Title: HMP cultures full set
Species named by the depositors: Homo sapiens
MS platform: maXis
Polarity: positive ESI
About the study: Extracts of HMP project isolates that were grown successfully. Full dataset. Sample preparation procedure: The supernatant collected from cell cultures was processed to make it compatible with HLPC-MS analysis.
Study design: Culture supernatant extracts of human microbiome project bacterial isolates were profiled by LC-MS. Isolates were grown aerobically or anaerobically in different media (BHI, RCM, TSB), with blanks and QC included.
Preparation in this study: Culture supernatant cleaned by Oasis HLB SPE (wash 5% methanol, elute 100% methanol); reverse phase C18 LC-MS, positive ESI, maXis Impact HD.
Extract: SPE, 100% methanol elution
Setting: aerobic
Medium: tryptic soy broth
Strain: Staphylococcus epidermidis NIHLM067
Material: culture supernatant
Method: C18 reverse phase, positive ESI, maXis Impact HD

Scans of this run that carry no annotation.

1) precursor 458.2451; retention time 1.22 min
84.0742 -> 23, 86.0897 -> 68, 87.0925 -> 4, 116.0662 -> 7, 129.0976 -> 33, 131.1139 -> 8, 183.1474 -> 6, 197.1573 -> 4, 199.1786 -> 14, 203.1017 -> 100, 204.1037 -> 8, 217.0813 -> 4, 227.1739 -> 9, 229.1544 -> 8, 239.1500 -> 7, 240.1317 -> 11, 242.1485 -> 8, 245.1129 -> 24, 341.2549 -> 18, 343.1969 -> 7, 344.1460 -> 5, 356.1899 -> 11, 356.6889 -> 4, 357.1931 -> 4, 360.6894 -> 5, 373.1738 -> 4, 391.7266 -> 8, 456.3175 -> 16.

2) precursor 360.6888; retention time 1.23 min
83.0537 -> 3, 84.0372 -> 8, 84.0740 -> 14, 86.0897 -> 8, 88.0325 -> 2, 110.0660 -> 51, 116.0659 -> 100, 117.0688 -> 6, 129.0982 -> 28, 156.0735 -> 5, 166.0587 -> 3, 176.1163 -> 6, 181.0592 -> 3, 213.1582 -> 3, 223.1544 -> 3, 226.1181 -> 5, 235.1193 -> 5, 239.1441 -> 4, 251.1501 -> 5, 253.1297 -> 6, 289.1588 -> 33, 303.1562 -> 12, 305.1712 -> 3, 312.1612 -> 5, 337.1514 -> 3, 351.6837 -> 3, 355.1600 -> 6, 360.6889 -> 94.

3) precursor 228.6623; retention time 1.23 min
84.0737 -> 81, 85.0291 -> 1, 85.0782 -> 5, 86.0895 -> 38, 87.0883 -> 1, 101.1011 -> 16, 110.0630 -> 2, 116.0656 -> 100, 117.0672 -> 6, 129.0981 -> 81, 130.1020 -> 7, 138.1235 -> 8, 143.1152 -> 3, 157.1309 -> 12, 181.1316 -> 2, 183.0828 -> 2, 183.1484 -> 15, 184.1492 -> 2, 197.1620 -> 17, 198.1698 -> 2, 200.1783 -> 8, 202.1822 -> 2, 210.0766 -> 2, 210.1574 -> 5, 211.1089 -> 2, 211.1443 -> 7, 214.1864 -> 2, 227.1363 -> 1.

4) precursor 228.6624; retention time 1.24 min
84.0737 -> 87, 85.0765 -> 7, 86.0899 -> 48, 87.0937 -> 6, 101.1020 -> 11, 110.0665 -> 4, 111.0842 -> 2, 112.0639 -> 3, 116.0654 -> 100, 117.0702 -> 4, 127.0825 -> 3, 129.0981 -> 83, 130.1022 -> 9, 132.0981 -> 3, 138.1219 -> 9, 156.0761 -> 5, 157.1315 -> 17, 183.1006 -> 2, 183.1484 -> 17, 184.1471 -> 3, 185.1103 -> 2, 197.1631 -> 16, 198.1670 -> 4, 199.1800 -> 2, 200.1745 -> 8, 201.1824 -> 2, 210.1589 -> 8, 211.1478 -> 7.

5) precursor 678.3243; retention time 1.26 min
110.0657 -> 3, 130.0471 -> 2, 147.0741 -> 8, 165.0748 -> 8, 168.0281 -> 2, 172.0478 -> 2, 189.0756 -> 12, 190.0595 -> 29, 191.0635 -> 3, 193.0713 -> 9, 217.0722 -> 15, 218.0604 -> 4, 235.0824 -> 76, 236.0857 -> 7, 244.1292 -> 26, 245.1342 -> 3, 259.0835 -> 2, 294.1206 -> 10, 304.1057 -> 52, 305.1082 -> 8, 322.1161 -> 30, 323.1219 -> 5, 389.1935 -> 5, 407.2058 -> 5, 417.1884 -> 8, 435.2018 -> 26, 436.2035 -> 5, 678.3250 -> 100.

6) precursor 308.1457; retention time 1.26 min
84.0381 -> 34, 84.0738 -> 61, 86.0890 -> 12, 102.0487 -> 20, 104.0480 -> 52, 105.0507 -> 9, 110.0655 -> 23, 120.0746 -> 10, 129.0982 -> 100, 130.0480 -> 9, 133.0262 -> 14, 139.0838 -> 16, 150.0553 -> 30, 171.0942 -> 17, 188.0672 -> 18, 195.1114 -> 27, 199.1051 -> 10, 205.0967 -> 25, 209.0891 -> 23, 211.1153 -> 17, 222.1234 -> 26, 240.1344 -> 43, 241.1381 -> 12, 243.1320 -> 8, 247.1078 -> 12, 275.1384 -> 31, 284.1424 -> 65, 286.1401 -> 9.

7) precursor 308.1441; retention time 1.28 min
84.0381 -> 39, 84.0738 -> 37, 86.0904 -> 20, 102.0488 -> 17, 104.0482 -> 29, 110.0660 -> 19, 116.0662 -> 10, 120.0771 -> 9, 129.0973 -> 100, 130.0434 -> 8, 139.0828 -> 11, 150.0536 -> 17, 177.0965 -> 9, 181.0885 -> 8, 188.0680 -> 23, 195.1116 -> 13, 205.0963 -> 25, 209.0931 -> 15, 211.1162 -> 12, 222.1212 -> 27, 240.1331 -> 40, 247.1079 -> 8, 268.1258 -> 8, 275.1368 -> 13, 278.1490 -> 9, 284.1440 -> 50, 285.1471 -> 8, 286.1396 -> 18.

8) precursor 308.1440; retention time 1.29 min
84.0373 -> 31, 84.0736 -> 53, 86.0903 -> 60, 102.0490 -> 12, 104.0471 -> 29, 110.0656 -> 9, 116.0656 -> 21, 120.0753 -> 23, 129.0966 -> 100, 139.0809 -> 15, 144.0780 -> 10, 146.0556 -> 18, 150.0551 -> 31, 171.0932 -> 13, 177.0984 -> 10, 188.0697 -> 38, 199.1066 -> 12, 205.0977 -> 15, 209.0897 -> 10, 211.1138 -> 11, 222.1215 -> 22, 240.1339 -> 32, 247.1077 -> 13, 250.1166 -> 11, 275.1391 -> 29, 284.1419 -> 46, 286.1382 -> 10, 306.1475 -> 10.

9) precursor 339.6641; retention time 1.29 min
84.0369 -> 7, 86.0894 -> 21, 101.0649 -> 8, 110.0646 -> 10, 115.0833 -> 6, 120.0755 -> 5, 129.0961 -> 12, 130.0452 -> 18, 147.0722 -> 20, 161.0681 -> 10, 165.0759 -> 17, 172.0484 -> 6, 189.0746 -> 21, 190.0589 -> 52, 191.0644 -> 5, 193.0694 -> 24, 194.0708 -> 5, 217.0683 -> 20, 227.1021 -> 19, 235.0811 -> 100, 236.0841 -> 16, 244.1272 -> 48, 245.1285 -> 9, 259.0831 -> 6, 304.1030 -> 39, 305.1164 -> 4, 322.1146 -> 46, 323.1153 -> 9.

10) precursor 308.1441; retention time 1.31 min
84.0378 -> 67, 84.0735 -> 61, 86.0898 -> 55, 102.0489 -> 22, 104.0479 -> 52, 110.0656 -> 13, 116.0655 -> 37, 120.0770 -> 13, 129.0980 -> 100, 130.0451 -> 23, 133.0277 -> 17, 146.0552 -> 14, 150.0537 -> 46, 171.0899 -> 13, 181.0923 -> 12, 188.0691 -> 37, 199.1079 -> 13, 205.0947 -> 22, 209.0887 -> 24, 211.1135 -> 17, 220.1208 -> 15, 222.1216 -> 28, 240.1334 -> 65, 247.1057 -> 15, 275.1372 -> 36, 284.1412 -> 58, 286.1383 -> 16, 306.1456 -> 13.

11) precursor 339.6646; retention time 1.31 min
84.0366 -> 15, 84.0722 -> 14, 86.0888 -> 18, 101.0651 -> 6, 110.0655 -> 20, 115.0819 -> 8, 116.0649 -> 6, 120.0740 -> 9, 129.0988 -> 12, 130.0467 -> 19, 147.0719 -> 22, 165.0764 -> 15, 189.0731 -> 22, 190.0599 -> 50, 191.0669 -> 5, 193.0740 -> 5, 197.1636 -> 9, 207.0850 -> 7, 215.0958 -> 6, 217.0728 -> 18, 227.0999 -> 14, 235.0817 -> 100, 236.0804 -> 9, 244.1280 -> 28, 294.1216 -> 13, 304.1039 -> 46, 322.1146 -> 42, 323.1159 -> 7.

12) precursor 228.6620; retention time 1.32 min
84.0734 -> 76, 85.0781 -> 3, 86.0901 -> 28, 87.0954 -> 2, 101.1034 -> 21, 111.0842 -> 2, 116.0661 -> 100, 117.0691 -> 3, 129.0975 -> 70, 130.1031 -> 4, 138.1211 -> 2, 138.1413 -> 2, 157.0974 -> 2, 181.9483 -> 2, 183.0700 -> 2, 183.1482 -> 15, 185.1708 -> 2, 197.1628 -> 18, 198.1587 -> 3, 200.1723 -> 9, 202.1018 -> 2, 210.0730 -> 3, 210.1582 -> 5, 211.1048 -> 5, 211.1385 -> 8, 213.1580 -> 2, 227.0988 -> 3, 227.1358 -> 2.

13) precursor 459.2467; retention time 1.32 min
84.0733 -> 12, 85.0766 -> 2, 86.0894 -> 11, 102.0496 -> 3, 116.0658 -> 5, 120.0753 -> 2, 129.0624 -> 2, 129.0983 -> 9, 141.0966 -> 2, 170.1163 -> 2, 197.1283 -> 3, 197.1645 -> 5, 199.1061 -> 3, 215.1376 -> 11, 217.1178 -> 100, 218.1194 -> 9, 229.1524 -> 7, 230.1584 -> 2, 243.1311 -> 4, 244.1279 -> 9, 245.1134 -> 5, 313.2609 -> 2, 341.2565 -> 11, 342.2606 -> 3, 360.6910 -> 5, 361.1923 -> 2, 456.3196 -> 11, 457.3232 -> 6.

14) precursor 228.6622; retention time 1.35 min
82.0587 -> 1, 84.0741 -> 58, 85.0768 -> 3, 86.0899 -> 39, 87.0931 -> 3, 101.1015 -> 16, 112.1067 -> 2, 116.0661 -> 100, 117.0694 -> 9, 127.0823 -> 1, 129.0982 -> 72, 130.1006 -> 3, 138.1246 -> 5, 167.1498 -> 1, 183.1473 -> 13, 184.1507 -> 2, 197.1636 -> 28, 198.1682 -> 2, 200.1753 -> 6, 210.0726 -> 2, 210.1579 -> 5, 211.1423 -> 8, 227.0984 -> 2.

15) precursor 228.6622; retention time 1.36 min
84.0736 -> 53, 85.0767 -> 2, 86.0901 -> 33, 87.0920 -> 3, 101.1018 -> 13, 112.0723 -> 1, 116.0656 -> 100, 117.0687 -> 6, 129.0980 -> 49, 130.1027 -> 2, 138.1246 -> 3, 157.1280 -> 1, 183.1473 -> 11, 184.1535 -> 1, 197.1623 -> 17, 198.1651 -> 2, 200.1742 -> 7, 201.1752 -> 1, 210.1581 -> 6, 211.1439 -> 6, 212.1521 -> 2, 227.1038 -> 2.

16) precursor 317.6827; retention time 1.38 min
84.0373 -> 19, 84.0742 -> 31, 86.0886 -> 4, 91.0476 -> 15, 102.0490 -> 10, 116.0656 -> 8, 119.0450 -> 16, 129.0977 -> 64, 130.0454 -> 25, 130.1017 -> 5, 136.0717 -> 100, 137.0754 -> 12, 147.0403 -> 9, 147.0732 -> 23, 173.1254 -> 5, 197.1270 -> 5, 227.1014 -> 25, 231.1507 -> 6, 244.1285 -> 48, 244.1618 -> 6, 245.1321 -> 8, 247.1434 -> 4, 256.1658 -> 13, 275.1390 -> 5, 286.1659 -> 11, 292.1659 -> 18, 295.1708 -> 5, 309.1661 -> 5.

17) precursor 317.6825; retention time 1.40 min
84.0376 -> 16, 84.0740 -> 18, 91.0478 -> 10, 101.0656 -> 5, 102.0501 -> 7, 119.0439 -> 12, 129.0980 -> 50, 130.0455 -> 16, 130.1012 -> 4, 136.0718 -> 100, 137.0752 -> 10, 147.0405 -> 8, 147.0730 -> 15, 197.1250 -> 3, 227.1015 -> 25, 231.1501 -> 4, 244.1286 -> 61, 245.1330 -> 7, 247.1433 -> 5, 253.1597 -> 3, 254.1484 -> 4, 256.1652 -> 12, 275.1384 -> 6, 286.1665 -> 6, 292.1656 -> 21, 295.1720 -> 6, 309.1686 -> 11, 317.6836 -> 6.

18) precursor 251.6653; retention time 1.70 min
84.0747 -> 57, 85.0442 -> 6, 86.0896 -> 100, 87.0917 -> 18, 102.0484 -> 6, 102.0857 -> 5, 110.0676 -> 21, 113.0651 -> 6, 119.0404 -> 6, 120.0724 -> 12, 129.0718 -> 10, 129.0965 -> 67, 130.0818 -> 6, 136.0772 -> 7, 141.0990 -> 5, 148.0581 -> 18, 155.0762 -> 9, 156.0722 -> 12, 163.0965 -> 7, 173.0206 -> 6, 192.0284 -> 7, 193.1094 -> 8, 197.1631 -> 9, 215.1409 -> 7, 222.1054 -> 5, 241.2173 -> 6, 242.1918 -> 12, 249.1645 -> 8.

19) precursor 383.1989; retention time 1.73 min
84.0384 -> 17, 84.0732 -> 15, 86.0891 -> 42, 110.0662 -> 45, 120.0772 -> 18, 127.0826 -> 28, 129.0982 -> 8, 141.0974 -> 11, 155.0759 -> 15, 156.0733 -> 37, 169.0930 -> 20, 169.1239 -> 8, 173.1279 -> 8, 186.1209 -> 100, 187.0990 -> 7, 189.1206 -> 13, 197.1233 -> 19, 211.1408 -> 9, 214.1162 -> 14, 229.1540 -> 33, 269.1648 -> 11, 272.1725 -> 9, 277.1436 -> 16, 283.1451 -> 10, 284.1254 -> 14, 285.1246 -> 8, 286.1735 -> 49, 287.1771 -> 11.

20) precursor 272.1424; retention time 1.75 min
84.0387 -> 100, 84.0820 -> 14, 85.0188 -> 15, 86.0898 -> 70, 98.0543 -> 9, 99.0568 -> 12, 102.0489 -> 29, 116.0685 -> 21, 129.0990 -> 30, 130.0439 -> 41, 130.0818 -> 15, 132.0809 -> 15, 139.0809 -> 9, 143.1150 -> 75, 148.0535 -> 14, 159.0887 -> 10, 176.1020 -> 13, 180.0736 -> 9, 181.1062 -> 11, 213.0846 -> 11, 218.1200 -> 12, 226.1096 -> 23, 226.1326 -> 16, 228.0909 -> 10, 241.0778 -> 19, 242.0759 -> 12, 259.0872 -> 10, 262.0518 -> 9.

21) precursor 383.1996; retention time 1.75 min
84.0373 -> 13, 86.0901 -> 27, 110.0649 -> 16, 120.0765 -> 10, 127.0809 -> 21, 129.0977 -> 12, 130.0587 -> 8, 136.0744 -> 19, 141.0954 -> 24, 155.0765 -> 20, 156.0743 -> 46, 157.0741 -> 6, 159.0758 -> 7, 169.0985 -> 25, 169.1288 -> 5, 186.1214 -> 100, 187.1238 -> 14, 197.1238 -> 14, 214.1171 -> 11, 217.1182 -> 5, 229.1531 -> 8, 243.1328 -> 7, 249.1170 -> 6, 258.1253 -> 5, 265.1201 -> 6, 269.1578 -> 14, 284.1227 -> 25, 286.1768 -> 21.

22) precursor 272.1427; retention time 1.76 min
84.0375 -> 100, 84.0728 -> 32, 85.0148 -> 10, 86.0901 -> 69, 98.0887 -> 7, 102.0571 -> 9, 115.0831 -> 28, 116.0661 -> 37, 120.0791 -> 12, 125.0720 -> 8, 129.0603 -> 9, 129.0968 -> 22, 130.0414 -> 26, 130.0821 -> 12, 136.0504 -> 8, 143.1150 -> 57, 171.1095 -> 12, 184.1020 -> 8, 198.1155 -> 9, 209.0991 -> 11, 216.1299 -> 13, 226.1198 -> 41, 227.1088 -> 8, 229.1500 -> 12, 236.1217 -> 8, 241.0844 -> 18, 255.1083 -> 8, 268.1633 -> 7.

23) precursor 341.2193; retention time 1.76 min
84.0361 -> 13, 84.0744 -> 36, 86.0896 -> 42, 98.0542 -> 8, 101.0668 -> 6, 110.0656 -> 32, 116.0652 -> 20, 119.0443 -> 7, 120.0769 -> 12, 129.0980 -> 32, 130.0404 -> 7, 131.0492 -> 7, 136.0737 -> 9, 148.0571 -> 7, 156.0743 -> 9, 170.0593 -> 10, 199.1068 -> 10, 201.1239 -> 10, 230.1375 -> 7, 244.1295 -> 8, 244.1652 -> 69, 267.0952 -> 8, 315.1418 -> 7, 315.1671 -> 7, 329.1700 -> 7, 339.1208 -> 10, 339.1861 -> 7, 341.2195 -> 100.

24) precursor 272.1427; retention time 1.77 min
84.0366 -> 95, 84.0744 -> 31, 86.0908 -> 58, 98.0516 -> 10, 98.0903 -> 12, 102.0489 -> 25, 110.0665 -> 11, 115.0810 -> 14, 116.0659 -> 100, 129.0973 -> 60, 130.0576 -> 35, 135.0835 -> 9, 143.1155 -> 45, 148.0476 -> 15, 149.0695 -> 13, 171.1111 -> 26, 185.1006 -> 12, 211.1398 -> 12, 216.1342 -> 26, 225.0985 -> 10, 226.1186 -> 39, 228.1186 -> 16, 241.0830 -> 11, 241.1277 -> 18, 251.0831 -> 13, 256.1573 -> 11, 260.1043 -> 13, 270.1866 -> 14.

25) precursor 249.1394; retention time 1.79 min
86.0900 -> 49, 87.0487 -> 16, 88.0331 -> 8, 91.0468 -> 12, 93.0644 -> 7, 97.0729 -> 8, 98.0856 -> 6, 99.0051 -> 7, 110.0612 -> 9, 115.0828 -> 11, 121.0803 -> 10, 127.0830 -> 100, 133.0590 -> 11, 133.0726 -> 7, 146.0571 -> 8, 155.0779 -> 88, 157.0397 -> 7, 158.0819 -> 8, 172.1165 -> 8, 175.1137 -> 10, 185.0728 -> 6, 193.1273 -> 14, 200.1128 -> 8, 203.0799 -> 11, 208.0875 -> 7, 213.0887 -> 33, 230.1117 -> 15, 240.1656 -> 27.

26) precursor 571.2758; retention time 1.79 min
116.0664 -> 9, 120.0762 -> 14, 185.0542 -> 18, 187.1061 -> 100, 188.1089 -> 7, 198.1135 -> 8, 201.1219 -> 6, 212.1020 -> 6, 213.1218 -> 40, 215.1386 -> 20, 216.1220 -> 14, 217.0788 -> 5, 217.1345 -> 13, 226.1206 -> 6, 240.0969 -> 8, 245.1294 -> 15, 256.1268 -> 10, 268.0906 -> 13, 286.1036 -> 13, 316.1874 -> 6, 331.1628 -> 23, 357.1761 -> 31, 367.1638 -> 28, 385.1748 -> 14, 428.2148 -> 19, 470.2438 -> 7, 489.2707 -> 6, 553.2995 -> 8.

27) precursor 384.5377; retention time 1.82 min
84.0372 -> 29, 86.0895 -> 28, 101.0651 -> 27, 110.0664 -> 100, 111.0679 -> 8, 138.0606 -> 10, 155.0889 -> 44, 156.0743 -> 10, 166.0573 -> 10, 173.1225 -> 8, 176.0777 -> 9, 183.1463 -> 19, 186.1219 -> 23, 197.1239 -> 12, 199.1055 -> 11, 207.1220 -> 11, 217.1162 -> 29, 235.1176 -> 22, 237.1259 -> 13, 249.0974 -> 11, 259.1357 -> 18, 266.1243 -> 56, 270.8157 -> 8, 286.1759 -> 25, 296.1585 -> 17, 315.1538 -> 41, 363.1773 -> 87, 363.6815 -> 19.

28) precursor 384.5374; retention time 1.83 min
84.0378 -> 25, 86.0898 -> 27, 101.0646 -> 27, 110.0657 -> 100, 155.0889 -> 47, 169.1316 -> 12, 181.0949 -> 10, 183.1470 -> 16, 197.1263 -> 13, 199.1060 -> 15, 207.1229 -> 8, 211.1422 -> 9, 217.1179 -> 33, 235.1185 -> 13, 237.1256 -> 13, 249.0984 -> 8, 259.1350 -> 24, 266.1240 -> 36, 270.8177 -> 8, 286.1750 -> 36, 296.1604 -> 19, 300.1457 -> 7, 314.1699 -> 13, 315.1522 -> 42, 349.1796 -> 7, 363.1800 -> 75, 363.6783 -> 22, 372.8615 -> 7.

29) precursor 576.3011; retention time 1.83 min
84.0368 -> 6, 101.0644 -> 8, 110.0657 -> 25, 120.0761 -> 9, 155.0891 -> 22, 166.0563 -> 6, 207.1224 -> 8, 213.1214 -> 21, 216.1205 -> 7, 217.1192 -> 34, 226.1158 -> 9, 235.1182 -> 21, 245.1275 -> 18, 249.0963 -> 11, 266.1248 -> 28, 314.1705 -> 100, 315.1719 -> 15, 331.1607 -> 14, 363.1777 -> 13, 405.7226 -> 9, 419.7205 -> 31, 420.2212 -> 12, 428.2148 -> 21, 468.2511 -> 11, 468.7489 -> 8, 500.2379 -> 6, 573.3159 -> 9, 576.2983 -> 58.

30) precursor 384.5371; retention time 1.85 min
84.0376 -> 30, 86.0897 -> 29, 101.0646 -> 29, 110.0656 -> 100, 111.0671 -> 8, 155.0886 -> 43, 169.1296 -> 7, 183.1468 -> 24, 189.1211 -> 10, 197.1256 -> 29, 199.1047 -> 12, 207.1207 -> 13, 211.1416 -> 17, 217.1171 -> 30, 235.1173 -> 14, 237.1224 -> 9, 249.0967 -> 12, 259.1364 -> 18, 266.1245 -> 42, 270.8184 -> 8, 286.1770 -> 67, 287.1792 -> 13, 296.1605 -> 21, 314.1714 -> 10, 315.1519 -> 33, 363.1802 -> 69, 363.6784 -> 25, 364.1825 -> 9.

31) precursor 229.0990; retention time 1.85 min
84.0373 -> 3, 104.0475 -> 2, 125.0666 -> 32, 126.0674 -> 2, 153.0623 -> 2, 153.0991 -> 11, 181.0944 -> 100, 182.0978 -> 6, 183.0971 -> 2, 212.0405 -> 1, 229.0988 -> 47.

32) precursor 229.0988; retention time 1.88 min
84.0369 -> 2, 97.0699 -> 1, 104.0467 -> 3, 116.0661 -> 2, 125.0667 -> 49, 126.0631 -> 2, 129.0942 -> 3, 130.0447 -> 1, 131.0105 -> 1, 153.0614 -> 4, 153.0974 -> 12, 156.0727 -> 1, 158.0192 -> 2, 181.0941 -> 100, 182.0972 -> 11, 183.1014 -> 1, 212.0328 -> 5, 229.0983 -> 52.

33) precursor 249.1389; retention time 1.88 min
84.0758 -> 5, 86.0901 -> 30, 87.0483 -> 10, 88.0301 -> 13, 105.0635 -> 6, 115.0791 -> 7, 116.0255 -> 4, 127.0817 -> 80, 128.0820 -> 7, 133.0568 -> 5, 133.0813 -> 8, 139.0736 -> 5, 155.0775 -> 100, 169.1075 -> 10, 175.1187 -> 6, 178.1261 -> 5, 185.1063 -> 5, 194.0905 -> 6, 198.1295 -> 5, 213.0860 -> 46, 214.0825 -> 6, 215.0859 -> 8, 225.0309 -> 4, 225.1471 -> 5, 230.1169 -> 5, 231.1247 -> 7, 240.1685 -> 8, 241.1678 -> 5.

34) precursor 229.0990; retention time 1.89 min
84.0362 -> 3, 84.0737 -> 2, 85.0399 -> 2, 86.0895 -> 1, 98.0515 -> 1, 104.0481 -> 3, 116.0645 -> 1, 125.0666 -> 34, 126.0693 -> 1, 129.0936 -> 1, 130.0611 -> 1, 130.0814 -> 1, 135.0919 -> 1, 139.0869 -> 1, 148.0708 -> 1, 153.0599 -> 4, 153.0982 -> 10, 154.1016 -> 1, 158.0222 -> 2, 158.1082 -> 2, 181.0946 -> 100, 182.0967 -> 8, 183.1048 -> 2, 186.0417 -> 1, 201.0921 -> 1, 212.0370 -> 5, 229.0993 -> 56.

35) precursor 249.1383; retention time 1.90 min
86.0877 -> 24, 87.0517 -> 6, 88.0333 -> 7, 91.0468 -> 4, 99.0007 -> 13, 115.0793 -> 7, 116.0298 -> 9, 116.0625 -> 5, 127.0817 -> 100, 128.0852 -> 16, 133.0544 -> 7, 138.0466 -> 6, 147.1110 -> 4, 155.0466 -> 5, 155.0765 -> 82, 156.0816 -> 7, 158.0101 -> 7, 169.1085 -> 6, 183.1419 -> 7, 192.0797 -> 4, 193.1286 -> 6, 202.1213 -> 5, 213.0813 -> 33, 214.1963 -> 4, 230.1127 -> 16, 240.1678 -> 9, 240.7508 -> 6, 241.1698 -> 5.

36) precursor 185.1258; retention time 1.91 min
86.0886 -> 46, 87.0882 -> 2, 97.0575 -> 2, 111.0783 -> 1, 112.1073 -> 9, 113.0269 -> 1, 113.0914 -> 1, 113.1085 -> 3, 114.0859 -> 7, 115.0874 -> 2, 122.0946 -> 1, 125.1206 -> 1, 128.0550 -> 2, 129.0634 -> 1, 140.0721 -> 2, 140.1022 -> 13, 141.0579 -> 1, 141.1361 -> 1, 147.0654 -> 2, 153.0336 -> 2, 157.1295 -> 13, 158.1343 -> 1, 159.9981 -> 1, 167.0668 -> 1, 167.9936 -> 2, 169.1303 -> 1, 169.1532 -> 2, 185.1262 -> 100.

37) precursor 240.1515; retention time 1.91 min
84.0392 -> 5, 86.0891 -> 100, 87.0891 -> 4, 93.0393 -> 8, 94.0390 -> 5, 110.0656 -> 47, 111.0720 -> 12, 112.0809 -> 6, 113.0933 -> 5, 116.0650 -> 17, 133.0702 -> 3, 153.0600 -> 4, 156.0730 -> 7, 158.0651 -> 4, 158.1082 -> 5, 160.0840 -> 8, 163.1178 -> 4, 166.0589 -> 28, 167.1438 -> 4, 178.1302 -> 11, 197.1290 -> 6, 210.0892 -> 6, 211.1561 -> 3, 213.0846 -> 7, 223.1543 -> 6, 228.1804 -> 15, 234.1231 -> 33, 235.1182 -> 8.

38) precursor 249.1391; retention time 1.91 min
84.0722 -> 9, 86.0893 -> 25, 87.0506 -> 6, 88.0368 -> 7, 96.0565 -> 7, 99.0014 -> 13, 111.0648 -> 7, 115.0835 -> 5, 116.0443 -> 5, 124.0348 -> 7, 127.0823 -> 83, 129.0967 -> 5, 133.0589 -> 6, 141.0592 -> 7, 155.0776 -> 100, 155.1053 -> 9, 169.1134 -> 5, 207.1111 -> 9, 213.0836 -> 76, 215.0907 -> 12, 219.0851 -> 5, 222.1581 -> 9, 229.1573 -> 6, 230.1116 -> 10, 234.0789 -> 6, 237.0820 -> 8, 240.1775 -> 12, 241.1508 -> 6.

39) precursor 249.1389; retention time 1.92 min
84.0735 -> 10, 86.0885 -> 24, 87.0468 -> 17, 110.0710 -> 8, 115.0739 -> 5, 116.0689 -> 8, 127.0811 -> 85, 128.0825 -> 7, 129.0995 -> 8, 130.0599 -> 5, 133.0559 -> 20, 138.0772 -> 4, 141.1036 -> 6, 144.0736 -> 7, 148.1059 -> 5, 155.0771 -> 100, 165.1344 -> 7, 169.1170 -> 28, 170.1165 -> 8, 186.0497 -> 6, 207.1319 -> 6, 213.0888 -> 40, 214.0926 -> 8, 222.0989 -> 6, 230.1157 -> 13, 231.1079 -> 11, 240.0990 -> 6, 240.1710 -> 4.

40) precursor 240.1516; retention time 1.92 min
84.0354 -> 4, 86.0898 -> 100, 87.0880 -> 7, 94.0465 -> 6, 108.0759 -> 5, 110.0652 -> 54, 116.0552 -> 5, 127.0837 -> 6, 156.0709 -> 5, 156.1176 -> 6, 158.0511 -> 4, 166.0597 -> 36, 167.0642 -> 5, 167.1231 -> 7, 168.0592 -> 7, 177.1044 -> 6, 178.1375 -> 10, 183.1423 -> 5, 192.1443 -> 5, 192.7853 -> 4, 197.1253 -> 10, 223.1535 -> 14, 225.1022 -> 7, 225.1284 -> 6, 228.1805 -> 13, 234.1232 -> 16, 235.0954 -> 8, 236.0923 -> 7.

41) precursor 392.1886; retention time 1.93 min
84.0733 -> 26, 86.0889 -> 21, 102.0520 -> 5, 110.0654 -> 5, 112.0698 -> 4, 120.0759 -> 39, 121.0778 -> 5, 129.0964 -> 14, 130.0420 -> 4, 141.0952 -> 13, 147.0709 -> 8, 148.0564 -> 13, 169.0938 -> 10, 173.0906 -> 17, 174.0948 -> 5, 191.1166 -> 5, 199.1048 -> 4, 213.0845 -> 4, 217.1342 -> 28, 223.1047 -> 7, 226.1188 -> 4, 227.1004 -> 6, 244.1292 -> 24, 245.1124 -> 100, 246.1093 -> 13, 269.1067 -> 4, 320.1607 -> 9, 359.1833 -> 4.

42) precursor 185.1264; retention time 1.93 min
81.0623 -> 1, 84.0741 -> 1, 86.0894 -> 32, 87.0930 -> 1, 89.0679 -> 1, 101.0653 -> 1, 105.0167 -> 1, 110.0553 -> 1, 112.1059 -> 8, 113.0316 -> 2, 114.0859 -> 3, 115.0873 -> 1, 125.0914 -> 1, 125.9805 -> 1, 128.0567 -> 1, 132.9644 -> 1, 140.1027 -> 11, 141.1073 -> 1, 157.1302 -> 18, 158.1296 -> 1, 173.0515 -> 1, 177.9795 -> 1, 181.0143 -> 1, 185.1265 -> 100.

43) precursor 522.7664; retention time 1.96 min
84.0735 -> 12, 86.0898 -> 100, 87.0932 -> 6, 129.0980 -> 26, 131.1137 -> 14, 148.0577 -> 21, 157.0948 -> 7, 171.1107 -> 16, 175.1054 -> 6, 185.0910 -> 17, 225.1211 -> 7, 235.0916 -> 14, 240.1357 -> 8, 242.1499 -> 21, 288.1927 -> 62, 289.1953 -> 9, 314.1373 -> 10, 332.1465 -> 94, 333.1496 -> 14, 356.1899 -> 15, 391.7258 -> 16, 405.7208 -> 11, 449.2409 -> 10, 472.2436 -> 20, 513.7601 -> 13, 514.2534 -> 6, 520.2493 -> 6, 522.7665 -> 22.

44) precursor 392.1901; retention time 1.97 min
84.0372 -> 8, 84.0740 -> 18, 86.0909 -> 7, 98.0536 -> 3, 102.0504 -> 4, 110.0663 -> 2, 120.0758 -> 42, 121.0799 -> 5, 129.0991 -> 9, 130.0412 -> 2, 133.0582 -> 3, 136.0732 -> 4, 141.0983 -> 7, 147.0750 -> 4, 148.0575 -> 4, 169.0970 -> 4, 173.0887 -> 12, 187.1075 -> 3, 199.1066 -> 3, 217.1312 -> 17, 218.1361 -> 4, 223.1112 -> 5, 227.1044 -> 3, 244.1272 -> 9, 245.1145 -> 100, 246.1164 -> 13, 320.1615 -> 12, 386.1970 -> 2.

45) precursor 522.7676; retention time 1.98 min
84.0383 -> 8, 84.0747 -> 17, 86.0901 -> 92, 87.0938 -> 7, 129.0982 -> 19, 130.0452 -> 8, 131.1139 -> 16, 148.0572 -> 26, 171.1111 -> 7, 185.0906 -> 18, 235.0933 -> 19, 239.1504 -> 7, 240.1356 -> 11, 242.1500 -> 20, 288.1922 -> 22, 314.1357 -> 10, 332.1462 -> 100, 333.1490 -> 16, 356.1884 -> 16, 357.1958 -> 9, 391.7260 -> 11, 392.2274 -> 8, 405.7227 -> 11, 449.2423 -> 11, 472.2437 -> 18, 513.7633 -> 14, 514.2575 -> 9, 522.7677 -> 24.

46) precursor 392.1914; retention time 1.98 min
84.0374 -> 6, 84.0733 -> 27, 86.0895 -> 11, 101.0652 -> 4, 102.0493 -> 4, 120.0761 -> 26, 129.0983 -> 8, 130.0535 -> 4, 133.0597 -> 4, 141.0989 -> 5, 147.1084 -> 3, 148.0559 -> 4, 169.0950 -> 6, 173.0902 -> 24, 181.1005 -> 3, 199.1059 -> 3, 217.1320 -> 18, 218.1382 -> 3, 223.1057 -> 4, 226.1164 -> 3, 244.1308 -> 16, 245.1146 -> 100, 246.1182 -> 9, 253.1263 -> 4, 320.1631 -> 9, 355.1697 -> 3, 386.2013 -> 5, 392.1868 -> 33.

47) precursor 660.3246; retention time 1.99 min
86.0898 -> 6, 129.0988 -> 4, 133.0581 -> 11, 147.0741 -> 5, 157.0949 -> 7, 171.1101 -> 5, 216.0983 -> 4, 221.1008 -> 4, 241.0842 -> 6, 244.0936 -> 10, 244.1281 -> 12, 249.0993 -> 5, 258.1081 -> 4, 259.0924 -> 4, 276.1180 -> 8, 278.1252 -> 11, 288.1935 -> 12, 306.1196 -> 10, 391.1473 -> 14, 419.2065 -> 12, 490.2172 -> 6, 513.2728 -> 10, 525.2790 -> 4, 547.2375 -> 5, 642.3148 -> 7, 657.3322 -> 32, 658.3326 -> 8, 660.3243 -> 100.

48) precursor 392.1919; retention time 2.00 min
84.0375 -> 6, 84.0735 -> 20, 86.0897 -> 12, 101.0682 -> 3, 102.0466 -> 3, 120.0767 -> 50, 121.0779 -> 5, 129.0997 -> 11, 130.0463 -> 5, 141.0983 -> 7, 148.0604 -> 3, 155.0761 -> 3, 169.0932 -> 7, 170.1004 -> 3, 173.0902 -> 19, 199.1086 -> 3, 200.1102 -> 2, 217.1311 -> 16, 223.1054 -> 4, 226.1161 -> 6, 231.1018 -> 3, 244.1000 -> 3, 244.1304 -> 11, 245.1151 -> 100, 246.1182 -> 10, 247.1068 -> 3, 320.1582 -> 7, 386.2014 -> 3.

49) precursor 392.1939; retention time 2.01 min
84.0745 -> 49, 86.0896 -> 15, 103.0511 -> 4, 104.0474 -> 4, 110.0667 -> 7, 116.0659 -> 4, 120.0763 -> 81, 121.0783 -> 11, 126.0496 -> 4, 129.0997 -> 13, 133.0572 -> 7, 139.0802 -> 4, 148.0603 -> 5, 157.0944 -> 5, 169.0965 -> 4, 173.0895 -> 23, 182.0424 -> 4, 195.1164 -> 4, 209.0918 -> 5, 217.1289 -> 21, 218.1338 -> 7, 223.1053 -> 4, 227.1027 -> 4, 244.1314 -> 16, 245.1150 -> 100, 246.1169 -> 19, 320.1613 -> 8, 327.1667 -> 4.

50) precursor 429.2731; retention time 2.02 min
86.0898 -> 69, 102.0501 -> 6, 110.0655 -> 7, 116.0664 -> 29, 136.0724 -> 5, 147.0761 -> 6, 148.0588 -> 7, 157.0559 -> 7, 169.1318 -> 19, 183.1489 -> 20, 197.1266 -> 43, 200.1035 -> 5, 201.1221 -> 8, 203.0662 -> 12, 211.1440 -> 20, 215.1391 -> 5, 227.1067 -> 5, 233.1492 -> 14, 244.1300 -> 100, 245.1331 -> 14, 246.1481 -> 5, 296.2030 -> 5, 310.2153 -> 24, 312.1917 -> 5, 316.1532 -> 7, 330.2057 -> 60, 331.2033 -> 10, 429.2738 -> 84.

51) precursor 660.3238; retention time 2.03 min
86.0893 -> 10, 101.0626 -> 7, 116.0656 -> 15, 129.0611 -> 7, 130.0450 -> 8, 133.0564 -> 21, 157.0950 -> 21, 158.0994 -> 7, 171.1117 -> 9, 185.0904 -> 7, 195.1128 -> 6, 197.1299 -> 6, 213.1608 -> 9, 227.1041 -> 8, 244.0946 -> 15, 259.0923 -> 10, 276.1211 -> 7, 278.1242 -> 9, 306.1186 -> 11, 391.1460 -> 15, 414.1885 -> 6, 419.2094 -> 10, 490.2246 -> 11, 513.2669 -> 10, 525.2739 -> 11, 657.3308 -> 56, 658.3293 -> 11, 660.3245 -> 100.
